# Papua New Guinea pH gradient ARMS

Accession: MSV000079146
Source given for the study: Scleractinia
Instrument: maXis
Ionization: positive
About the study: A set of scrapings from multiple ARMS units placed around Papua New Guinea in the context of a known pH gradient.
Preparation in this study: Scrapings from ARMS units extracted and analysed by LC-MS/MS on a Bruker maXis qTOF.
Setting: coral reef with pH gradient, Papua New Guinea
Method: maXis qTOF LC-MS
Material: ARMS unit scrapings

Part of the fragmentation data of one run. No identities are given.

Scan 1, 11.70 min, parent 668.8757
158.9626 33
226.9512 100
227.9546 6
243.9373 9
269.9735 7
277.9714 8
294.9299 7
337.9203 6
338.9565 9
352.9255 9
362.9328 15
397.0244 6
430.9138 34
495.1051 6
498.8981 14
499.8813 7
499.9109 7
502.9339 8
566.8909 21
568.9051 8
583.8934 8
643.5872 8

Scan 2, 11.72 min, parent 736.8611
129.9973 16
226.9498 100
227.9548 18
251.1605 18
294.9352 13
358.1259 15
362.9253 86
363.9291 15
401.9415 16
430.9114 81
431.9141 13
432.9221 16
462.8604 17
464.9178 15
498.8967 98
499.8984 14
531.1642 16
566.8883 31
567.8940 16
577.3994 16
634.8709 34
702.8562 35

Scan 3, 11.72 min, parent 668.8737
90.9779 10
135.0049 12
158.9642 27
226.9507 100
227.9472 13
228.9500 11
268.9408 10
294.9382 28
362.9258 55
363.9373 11
364.9143 9
392.2283 9
430.9138 40
432.9185 9
462.0643 12
498.8971 14
499.9046 13
500.9009 22
504.2284 10
566.8873 20
570.8664 18
667.1591 9

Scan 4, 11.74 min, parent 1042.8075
158.9633 18
226.9487 100
268.9495 15
294.9431 12
362.9233 51
363.9242 14
430.9122 44
431.9194 12
498.8989 47
499.9061 12
566.8865 58
568.8688 16
634.8636 42
636.8844 14
702.6481 14
702.8595 45
703.8793 15
704.8444 13
770.8483 51
838.8422 16
840.6288 12
906.7991 26

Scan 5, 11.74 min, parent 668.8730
158.9642 45
222.7670 14
226.9496 100
228.9544 22
335.1183 12
336.9178 16
362.9238 57
394.8877 24
395.9048 13
422.9253 11
430.9124 55
430.9876 13
431.0967 11
464.9073 11
466.9521 11
498.8923 32
499.9225 13
566.8801 28
567.8984 12
634.8616 17
634.8997 23
665.3943 14

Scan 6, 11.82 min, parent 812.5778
135.1045 4
150.1278 100
151.1314 13
158.9630 4
200.9498 5
226.9511 11
265.9641 5
401.9398 4
404.9189 6

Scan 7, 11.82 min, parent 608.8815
158.9673 20
200.9514 37
226.9496 32
242.9335 12
265.9635 43
266.9652 12
268.9626 11
270.9843 13
294.9430 12
330.2582 11
333.9394 14
336.9301 100
337.9226 17
362.9232 22
380.9583 11
401.9373 12
404.9149 23
430.9111 16
447.9063 13
448.9141 13
469.9168 13
515.9036 12

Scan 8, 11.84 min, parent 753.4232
158.9671 6
159.9629 5
226.9508 11
242.9117 5
259.0973 7
265.9643 12
309.2055 7
311.9307 5
325.0499 5
343.2415 6
362.9530 5
401.9414 12
404.9225 6
421.2591 6
434.9253 5
462.9722 5
634.8961 9
685.4404 100
686.4489 48
687.4368 8
711.3776 8
712.3942 8

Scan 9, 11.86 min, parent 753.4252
94.0720 5
107.9659 5
158.9614 11
216.9269 5
226.9543 19
265.9712 7
277.9697 5
294.9409 6
298.9155 5
362.9286 5
378.8981 6
499.8931 6
617.3079 6
685.4350 100
686.3452 5
686.4404 32
687.4451 17
697.3958 6
709.3771 7
710.4069 10
711.3464 5
711.3961 6

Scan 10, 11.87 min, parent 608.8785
109.0585 14
135.0059 12
175.9542 12
176.0414 12
200.9531 100
202.9946 11
225.0745 13
226.9524 62
228.9516 17
243.9418 21
265.9611 16
265.9939 15
266.9653 12
268.9561 13
270.9802 12
294.9511 12
309.1975 17
336.9286 41
448.8926 12
511.3131 12
514.8789 12
549.3747 13

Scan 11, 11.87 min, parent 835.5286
90.9766 7
106.9550 7
135.1076 7
158.9672 18
173.0793 74
174.0788 7
187.0232 6
226.9525 64
294.9394 30
295.9487 7
362.9264 75
421.9279 7
430.9155 100
432.9174 7
447.8980 8
498.8972 27
514.8970 6
556.8447 7
566.8899 25
692.8517 6
830.8288 7
831.7669 7

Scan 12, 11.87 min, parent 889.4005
158.9660 35
225.1342 19
226.2166 12
226.9546 100
227.9552 20
229.1444 11
266.9685 10
336.9352 10
362.9232 19
401.9261 15
430.9167 27
472.9171 12
498.8983 11
537.9180 10
550.3080 12
570.8990 14
663.8831 11
669.2216 11
684.4122 10
685.4381 31
735.8307 11
740.5024 10

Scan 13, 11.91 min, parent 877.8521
174.9396 18
217.1055 94
218.1112 24
226.9524 100
227.9563 17
228.9701 20
263.1296 17
308.9916 22
336.9292 26
337.9313 21
362.9323 30
401.9373 30
402.9539 17
420.8786 17
430.9140 43
472.2369 23
498.8935 24
537.9124 33
540.8914 23
566.8950 18
605.9228 20
642.8298 17

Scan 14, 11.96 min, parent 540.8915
129.9999 32
135.0176 15
158.9819 37
159.9843 16
178.8091 14
197.9901 16
200.9727 100
201.0028 18
221.9975 11
226.9774 30
227.9829 12
228.9757 11
243.9706 12
249.1426 18
282.3096 11
283.3204 10
309.1671 14
356.1801 11
358.2038 12
415.2697 11
507.3468 17
539.3881 16

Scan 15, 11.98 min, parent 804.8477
158.9795 22
226.9758 100
253.1426 11
294.9688 11
299.0372 12
362.9680 44
364.9753 12
430.9572 31
431.9791 11
434.9335 12
469.9975 12
498.9532 40
499.9560 12
500.9792 19
513.0439 12
566.9382 11
598.9060 16
634.9429 15
702.9398 17
703.9548 18
770.9247 12
803.1575 11

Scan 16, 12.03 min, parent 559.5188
129.9906 4
132.9847 4
158.9642 9
173.0770 4
200.9484 4
216.9259 3
218.9204 7
219.0883 4
226.9512 12
273.1809 4
294.9322 4
302.9875 5
358.1526 4
362.9366 3
366.9095 3
382.8691 4
420.8753 4
434.8839 4
476.1031 4
557.3204 4
557.5272 4
559.5150 100

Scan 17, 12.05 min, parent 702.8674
158.9642 23
226.9515 100
227.9562 6
294.9398 10
362.9260 28
430.9098 10
498.9124 4

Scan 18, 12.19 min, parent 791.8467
150.1270 16
158.9620 46
226.9501 100
255.1186 17
266.9603 14
270.9891 14
295.9549 17
362.9183 32
363.9250 24
401.9344 19
430.9149 35
447.9024 22
451.1779 15
466.2106 19
472.8968 23
498.9138 21
522.5992 17
566.8793 28
608.8821 14
610.8630 16
683.2679 14
770.8591 16

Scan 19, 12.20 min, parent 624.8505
103.0107 20
135.0027 19
158.9633 32
216.9192 23
217.9203 17
218.9209 43
226.9503 100
227.9364 13
265.9577 33
267.1456 19
270.9879 16
298.9272 12
331.2655 12
336.9247 16
340.3866 12
346.9425 13
362.9245 13
404.9007 12
406.9474 14
412.9149 16
447.8908 17
597.5523 12

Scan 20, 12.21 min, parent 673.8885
107.9672 17
129.9859 25
158.9624 17
197.9728 17
200.9518 38
202.9562 14
226.9503 82
242.9185 29
244.9264 19
265.9594 100
266.9634 13
268.9604 16
294.9437 29
336.9291 31
362.9271 29
401.9317 16
430.9148 13
434.8793 15
447.8898 13
476.3675 13
501.3367 14
573.8088 17

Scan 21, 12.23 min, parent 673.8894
129.9904 15
154.9864 16
158.9559 15
173.0426 10
191.1265 11
200.9507 36
226.9505 90
227.9542 12
265.9611 100
266.9762 15
308.9642 13
336.9235 29
356.8651 10
362.9224 25
363.9339 11
430.9101 10
434.8791 12
436.8859 13
498.8886 12
501.9872 11
510.8862 10
525.7516 12

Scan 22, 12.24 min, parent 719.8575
158.9637 59
174.9380 16
226.9500 100
227.9589 24
238.8627 19
243.9409 35
265.9615 25
295.9409 16
309.0482 22
310.9298 18
311.9217 24
336.9214 18
362.9278 21
363.9238 30
375.9375 16
376.0146 17
393.3088 17
404.9110 18
430.9168 16
469.9215 19
498.9108 18
670.5145 17

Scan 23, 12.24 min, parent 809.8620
135.1066 20
148.1098 19
150.1254 100
158.9660 17
174.9406 20
200.9453 29
218.9259 17
226.9521 97
228.9559 18
245.9364 18
265.9583 31
266.9665 16
336.9203 28
363.9215 17
401.9428 32
402.9206 16
406.2607 20
430.9113 61
434.8832 18
488.8755 15
498.9020 15
538.1400 16

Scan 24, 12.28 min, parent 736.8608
158.9623 21
226.9500 100
228.9466 12
265.9576 12
295.9474 13
327.9048 12
362.9275 53
363.9378 13
404.9136 12
430.7713 13
430.9115 73
431.9091 16
432.9136 20
434.8869 13
477.2403 14
498.8936 19
498.9370 12
566.8818 41
570.9844 12
634.8591 27
701.4634 13
702.8722 25

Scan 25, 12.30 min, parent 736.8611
158.9633 8
159.9659 11
226.9511 100
227.9522 8
265.9729 11
289.1497 8
294.9394 16
362.9245 47
379.9102 8
393.9123 11
430.9079 36
431.9203 11
438.1757 11
462.8704 9
469.9165 10
498.9056 31
566.8807 29
571.2980 8
572.8688 14
634.8723 43
702.8517 16
707.8712 8

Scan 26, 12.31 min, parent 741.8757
129.9857 40
158.9660 54
159.9710 17
198.9778 14
200.9544 64
203.2536 15
226.9491 100
261.0293 18
265.9601 67
281.1282 15
294.9477 28
301.2225 17
333.9481 25
336.9264 41
336.9657 14
337.9447 17
362.9291 37
401.9384 37
430.9099 23
447.8923 14
472.9027 20
666.5563 16

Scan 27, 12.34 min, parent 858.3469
90.9757 21
226.9507 100
265.9588 17
402.9453 15
408.2599 17
430.9142 22
446.8885 25
472.8992 19
498.9067 32
515.8930 19
566.8871 21
582.8873 33
587.3634 17
651.8558 18
658.1255 16
702.8813 15
719.8330 16
809.8732 16
828.8084 15
854.6627 18
855.7424 85
856.7374 43

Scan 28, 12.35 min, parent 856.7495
158.9616 36
226.9500 100
243.9320 17
362.9239 51
377.9595 15
378.8834 25
379.9101 24
430.9088 79
433.9427 21
446.8896 28
447.8903 63
469.9165 27
489.3034 15
499.9169 17
540.8959 15
566.8916 22
634.8699 26
676.8559 17
744.8575 32
793.7579 17
854.6664 16
856.7394 56

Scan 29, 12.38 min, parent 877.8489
107.9660 14
174.9402 20
226.9496 100
228.9502 14
265.9488 26
270.9717 16
325.1937 14
336.9199 28
362.9192 67
404.9201 18
430.9105 23
431.9097 14
469.9180 38
472.8996 48
498.8943 19
499.4348 14
537.9046 19
540.8953 22
601.4535 17
704.8423 15
709.8203 15
796.7803 15

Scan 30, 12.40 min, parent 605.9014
129.9882 18
135.0015 14
158.9646 16
200.9495 100
202.9943 24
226.9480 69
230.9361 23
233.9133 13
242.9183 16
250.1660 13
262.8540 14
264.9587 13
265.9592 41
294.1371 14
299.9130 15
301.2034 13
336.9193 26
362.9273 16
377.1782 14
540.3635 13
561.4150 17
603.4457 14

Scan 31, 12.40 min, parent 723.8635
129.9872 15
134.0182 15
158.9588 13
200.9520 13
226.9484 100
243.9319 27
248.0834 18
265.9574 13
336.9593 16
362.9175 32
381.9588 18
397.1832 14
404.8979 13
430.9226 40
469.9205 18
472.9016 15
498.8804 16
614.5820 15
634.8530 16
673.8593 17
685.4215 37
686.4012 14

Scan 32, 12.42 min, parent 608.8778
129.9898 15
131.9851 17
158.9601 38
159.9629 13
183.0172 18
197.9744 13
199.9778 13
200.9483 86
226.9486 100
242.9242 14
243.9354 16
265.9661 30
270.9743 16
282.1125 14
283.2584 15
336.9232 45
339.0604 14
362.9230 17
379.9023 14
443.9169 16
535.3387 18
605.3824 14

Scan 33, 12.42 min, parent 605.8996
129.9874 46
158.9639 77
197.9727 36
200.9496 100
226.9460 97
227.9411 17
265.9621 96
270.0011 26
270.9667 24
294.9358 23
298.9048 16
336.9134 19
362.9419 22
367.8990 21
388.8910 18
430.9143 19
481.2990 18
533.3284 23
602.5623 18
603.3618 18
603.4067 19
603.4498 22

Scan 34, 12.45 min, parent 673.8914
129.9901 19
158.9380 16
158.9642 19
159.9633 17
197.9705 19
198.9833 17
200.9499 59
212.2400 17
226.9493 100
265.9618 85
294.9482 19
305.9625 18
336.9250 47
342.0251 17
362.9247 43
363.1780 20
404.9101 19
447.9164 17
472.9064 16
557.3513 18
571.8578 18
643.1605 17

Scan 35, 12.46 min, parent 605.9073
129.9848 23
158.9649 41
197.9756 12
200.9497 100
201.9533 14
209.0742 15
226.9543 37
228.9524 18
249.1611 12
265.9594 40
266.9692 16
329.2536 18
333.9649 15
336.9322 12
362.9240 15
368.3085 12
379.9992 12
430.9113 13
443.3857 12
463.3302 12
467.0861 12
506.3833 17

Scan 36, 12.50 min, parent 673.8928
90.9762 17
132.9882 14
158.9658 19
197.9695 15
200.9527 61
226.9524 100
244.9177 20
265.9612 97
294.9840 13
310.1032 13
335.0514 16
336.9260 38
362.9270 13
375.9465 20
399.2487 13
401.9361 15
404.9157 25
420.8843 16
430.9216 15
498.9036 15
515.3600 16
671.6716 14

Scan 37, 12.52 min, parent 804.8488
158.9652 21
226.9514 100
242.9306 11
294.9417 11
348.1552 16
362.9234 82
364.9357 12
430.9105 64
437.1353 10
447.9028 11
463.9009 10
498.8992 36
500.8996 12
566.8881 30
579.8834 15
598.8948 11
634.8852 12
693.1447 11
702.8569 16
727.6042 10
770.8455 18
771.8948 11

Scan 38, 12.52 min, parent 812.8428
135.0533 19
135.1042 20
150.1257 100
158.9634 18
226.9519 81
265.9651 50
266.9566 19
336.9287 20
362.9249 59
379.9067 18
430.9093 25
455.2827 19
470.9150 44
472.9036 35
498.8857 37
537.9050 39
538.9314 17
540.8945 23
541.8854 26
543.2672 20
605.8964 29
608.8810 21

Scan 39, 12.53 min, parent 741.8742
158.9715 19
195.9633 19
200.9511 37
221.9693 17
226.9502 100
229.9928 19
265.9632 93
266.9631 36
268.9405 18
294.9423 31
336.9228 34
337.9561 17
362.9251 37
401.9481 30
402.9242 19
404.9193 27
430.9115 69
472.9022 25
502.8744 21
514.8792 22
523.0807 17
540.8995 17

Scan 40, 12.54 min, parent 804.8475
90.9755 9
158.9625 25
198.9464 13
226.9493 100
294.9334 25
301.2113 9
340.9578 9
362.9229 41
364.0653 10
368.0672 9
430.9020 41
431.8983 9
433.3513 11
498.8957 20
522.6146 10
528.8982 12
566.8843 28
567.8862 16
634.8783 40
685.5708 11
702.8550 19
770.8441 12

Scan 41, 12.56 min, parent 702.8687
158.9635 16
226.9509 100
294.9376 6
362.9236 23
430.9110 13

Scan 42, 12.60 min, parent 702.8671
158.9634 9
226.9513 100
227.9540 5
294.9384 7
362.9270 24
430.9142 12

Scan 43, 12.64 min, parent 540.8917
129.9876 11
130.9914 13
158.9631 55
159.9645 18
187.0310 13
200.9515 100
201.9548 9
202.9941 13
203.9963 15
217.0789 11
226.9461 40
265.9602 34
266.9647 14
267.0623 12
267.9672 8
275.1229 10
283.2832 12
336.9198 12
339.1519 10
362.9305 12
366.9033 11
502.3601 12

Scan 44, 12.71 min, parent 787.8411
200.9521 25
226.9505 100
242.9279 17
265.9608 30
280.9754 15
310.9210 13
362.9253 54
378.8955 15
379.9118 11
379.9577 11
430.9051 20
438.1851 13
447.9582 11
465.2203 11
469.9114 20
490.0207 14
536.8763 15
540.9512 11
566.8889 20
567.8891 16
608.8970 15
670.1750 11

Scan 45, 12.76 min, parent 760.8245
52.0816 27
158.9611 16
197.0938 18
197.9721 18
216.9238 40
218.9245 18
226.9498 100
265.9569 18
271.9655 17
336.8276 19
355.0000 21
362.9327 30
366.9175 17
393.2901 18
420.8853 29
422.8715 21
430.9195 17
490.8678 29
498.9075 17
566.8944 26
734.8178 17
745.9048 18

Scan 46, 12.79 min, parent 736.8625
130.9910 8
158.9652 25
226.9504 100
227.9516 17
242.9334 9
362.9245 52
363.9508 9
364.9314 11
422.8444 9
430.9141 45
437.1948 12
450.3080 9
463.8864 13
498.9001 31
532.8727 17
566.8868 15
634.8882 31
635.8983 9
701.9402 10
702.8609 13
703.8559 13
704.8680 10

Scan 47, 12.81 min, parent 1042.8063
158.9656 56
159.9736 18
226.9497 96
294.9421 27
362.9247 44
430.9130 77
498.8947 75
499.8969 19
500.9530 17
566.8882 78
567.8820 21
634.8675 100
635.8764 24
637.8779 17
702.8583 59
703.8574 23
770.8542 56
838.8450 49
839.8409 17
840.9486 20
872.8254 18
906.8192 29

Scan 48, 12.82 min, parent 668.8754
158.9623 26
226.9509 100
228.9648 11
243.9429 13
294.9380 13
362.9228 70
363.9189 8
401.9478 12
430.9102 48
431.9144 9
439.1473 10
445.1524 10
452.2133 9
463.8708 9
473.3269 9
498.8979 18
566.8864 46
566.9380 10
570.8610 14
634.8677 17
640.8519 10
666.5056 9

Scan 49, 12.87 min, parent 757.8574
158.9813 38
226.9756 100
243.9530 17
265.9891 23
334.9839 19
336.9699 19
362.9604 18
362.9977 21
401.9708 18
406.9866 20
420.9279 21
430.9596 24
446.0746 23
472.9684 19
474.9907 19
498.9514 32
554.9583 19
566.9439 34
608.9236 26
702.9413 32
752.8585 20
754.7218 22

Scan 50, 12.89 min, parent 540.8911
130.0126 35
131.0114 19
133.0078 17
134.0405 15
135.0286 18
158.9914 29
161.0034 14
184.0003 12
198.0132 14
200.9950 100
202.9930 15
227.0013 34
242.9849 14
243.9943 12
252.1794 14
266.0165 26
283.3379 16
333.3050 22
471.3719 15
514.9109 24
537.7222 15
538.6919 12

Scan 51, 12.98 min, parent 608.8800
174.9419 12
200.9520 45
201.0004 17
226.9537 46
227.9589 17
242.9311 14
250.1571 18
265.9612 60
265.9938 11
268.9437 20
334.8889 13
336.9286 100
362.9272 23
378.8941 12
404.9182 41
406.9515 20
430.9144 15
434.0402 14
447.9077 20
472.8999 31
511.9089 13
566.4235 12

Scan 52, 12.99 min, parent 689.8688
129.9914 15
158.9606 18
216.9180 17
226.9530 100
265.9581 17
340.0731 16
352.8925 38
362.9317 32
404.9124 26
418.0775 15
420.8890 50
469.9325 18
470.9740 16
495.2716 16
498.9036 17
530.5717 19
540.8892 23
566.8915 17
588.9666 16
603.1101 16
608.9379 16
687.5134 15

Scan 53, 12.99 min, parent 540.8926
129.9868 30
130.9894 7
135.0058 17
158.9646 32
197.9709 5
200.9529 100
215.9899 11
226.9534 37
252.8841 10
301.1181 18
309.1519 8
311.1954 14
315.8999 7
335.1475 13
362.9350 6
462.2343 11
496.2554 12
538.3149 7
538.4626 11
538.5873 8

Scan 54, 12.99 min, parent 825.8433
158.9637 21
200.9524 18
226.9504 100
227.9469 18
255.9824 16
294.9438 15
351.0307 15
362.9232 17
363.9290 15
404.9105 25
422.8767 16
430.9129 31
457.2588 16
469.9214 14
472.8893 17
488.8797 20
495.2096 14
541.8809 18
624.8400 14
719.8949 17
812.8661 15
823.5649 18

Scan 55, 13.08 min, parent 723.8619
158.9610 11
226.9527 100
227.9574 21
265.8298 12
270.9682 12
294.9321 14
362.9250 41
363.9304 17
381.3050 12
401.9478 11
404.9237 12
430.9142 42
454.2180 11
469.9132 11
472.9083 18
527.9219 12
540.8818 15
566.8967 25
584.8789 12
676.8637 16
685.4105 13
702.8639 22

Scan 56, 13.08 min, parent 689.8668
158.9603 34
200.9543 18
226.9496 100
265.9661 26
337.9272 13
352.9026 15
362.9264 30
364.1165 12
401.9275 14
404.9015 15
413.2707 17
420.8900 20
421.9045 12
425.1811 17
430.9164 54
472.9077 42
488.8520 13
498.9024 17
540.8836 23
541.9282 15
608.8762 27
676.8436 19

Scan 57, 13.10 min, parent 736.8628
158.9645 30
226.9514 100
227.9525 9
228.9559 5
294.9387 14
295.9423 4
362.9298 37
363.9328 12
364.9463 4
430.9141 56
431.9199 7
498.9067 17
566.8871 23
567.8926 6
634.8834 14
702.8654 11
703.8705 4

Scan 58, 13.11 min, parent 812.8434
90.9763 24
150.1227 19
158.9637 19
226.9518 100
242.9280 23
294.9484 35
310.9138 20
362.9217 31
404.9169 45
405.9338 18
430.9121 32
446.8857 17
472.8998 56
498.9061 27
540.8863 69
566.8847 55
582.8632 21
605.9186 17
608.8808 50
634.8716 19
676.8555 28
676.9594 16

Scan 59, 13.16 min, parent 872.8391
158.9650 23
226.9539 100
227.9601 10
228.9618 6
294.9397 12
295.9276 6
362.9274 47
363.9196 6
430.9198 23
431.9174 9
498.9087 16
504.3419 6
514.7416 7
566.8952 20
567.8912 13
588.8153 6
634.8904 27
636.8795 10
702.8650 13
770.8363 14
838.8428 11
839.8580 11

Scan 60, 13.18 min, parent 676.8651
158.9626 12
174.9398 21
200.9541 38
226.9535 71
242.9288 27
268.9578 13
319.1599 13
336.9313 94
338.9373 16
362.9322 24
363.9286 12
378.8943 18
404.9179 100
405.9192 22
430.9117 20
442.9028 12
446.8904 17
472.9093 38
473.8995 11
498.9028 14
608.8841 15
634.8760 18

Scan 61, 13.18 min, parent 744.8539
200.9546 22
226.9530 100
242.9254 26
243.9238 17
243.9455 16
336.9286 58
362.9284 54
378.9001 24
401.9442 15
404.9152 49
405.9185 22
430.9143 50
446.8849 34
472.9037 54
473.9051 32
498.8995 24
502.2020 15
540.8943 83
566.9062 24
582.8888 16
608.8779 31
634.8853 23

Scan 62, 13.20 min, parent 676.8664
158.9649 32
200.9519 58
210.1162 17
226.9523 87
227.9494 16
242.9292 39
268.9446 22
294.9457 25
336.9289 100
337.9317 26
362.9332 38
378.8947 18
404.9139 77
430.9149 72
442.8675 28
446.8899 50
472.9024 94
498.9021 48
514.8879 45
566.8926 22
576.8485 17
648.8063 18

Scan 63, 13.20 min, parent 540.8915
129.9868 8
132.9854 9
158.9659 25
200.9546 100
201.9513 8
203.0029 9
225.9201 8
226.9512 55
226.9953 10
227.9568 9
242.9280 39
251.1274 9
294.9304 9
306.8920 8
308.8908 14
310.9308 17
362.9197 8
413.2288 9
420.8409 11
427.7319 10
507.3020 10
537.5946 8
